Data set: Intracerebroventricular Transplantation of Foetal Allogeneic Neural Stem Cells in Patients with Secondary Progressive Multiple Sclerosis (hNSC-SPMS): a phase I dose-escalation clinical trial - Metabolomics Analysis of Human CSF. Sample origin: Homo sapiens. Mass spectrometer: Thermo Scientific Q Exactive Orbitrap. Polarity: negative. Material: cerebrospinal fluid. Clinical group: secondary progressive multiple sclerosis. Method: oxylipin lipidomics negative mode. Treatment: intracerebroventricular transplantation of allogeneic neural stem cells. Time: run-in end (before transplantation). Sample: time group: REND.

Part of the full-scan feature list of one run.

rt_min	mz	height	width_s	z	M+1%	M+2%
0.96	137.891	2.5e4	16	-	-	-
0.96	195.088	2.4e4	6	-	-	-
0.96	156.056	4.6e4	26	-	-	-
0.96	363.891	2.7e4	10	-	-	-
0.96	189.863	2.2e4	4	-	-	-
0.97	195.077	3.4e4	63	-	-	-
0.97	196.072	2.9e4	2	-	-	-
0.97	186.856	2.6e4	8	-	-	-
0.98	145.966	7.4e4	34	-	-	-
0.98	189.956	6.9e4	60	-	-	-
0.98	287.942	5.1e4	39	-	-	-
0.98	157.061	4.1e4	66	-	-	-
0.98	110.043	3.3e4	68	-	-	-
0.98	154.050	3.2e4	83	-	-	-
0.98	245.947	1.3e5	44	-	-	-
0.98	240.064	5.7e4	69	-	-	-
0.98	363.881	4.8e4	24	-	-	-
0.98	188.949	3.7e4	76	-	-	-
0.98	312.927	3.0e4	23	-	-	-
0.98	156.999	2.6e4	3	-	-	-
0.98	188.856	2.2e4	3	-	-	-
0.99	357.925	1.0e5	35	-	-	-
0.99	241.039	2.2e4	5	-	-	-
1.00	587.979	3.9e4	13	-	-	-
1.00	260.116	2.2e4	4	-	-	-
1.00	167.020	1.5e5	5	-	-	-
1.00	291.885	7.4e4	4	-	-	-
1.00	118.050	5.2e4	69	-	-	-
1.00	183.897	4.3e4	36	-	-	-
1.00	316.948	4.2e4	27	-	-	-
1.00	213.025	3.5e4	3	-	-	-
1.00	259.947	2.5e4	21	-	-	-
1.00	238.120	2.4e4	15	-	-	-
1.00	244.898	2.2e4	2	-	-	-
1.00	447.894	2.1e4	2	-	-	-
1.01	293.883	4.7e4	3	-	-	-
1.01	411.959	3.7e4	4	-	-	-
1.01	150.988	3.1e4	3	-	-	-
1.01	660.001	2.6e4	9	-	-	-
1.02	136.894	5.8e4	11	-	-	-
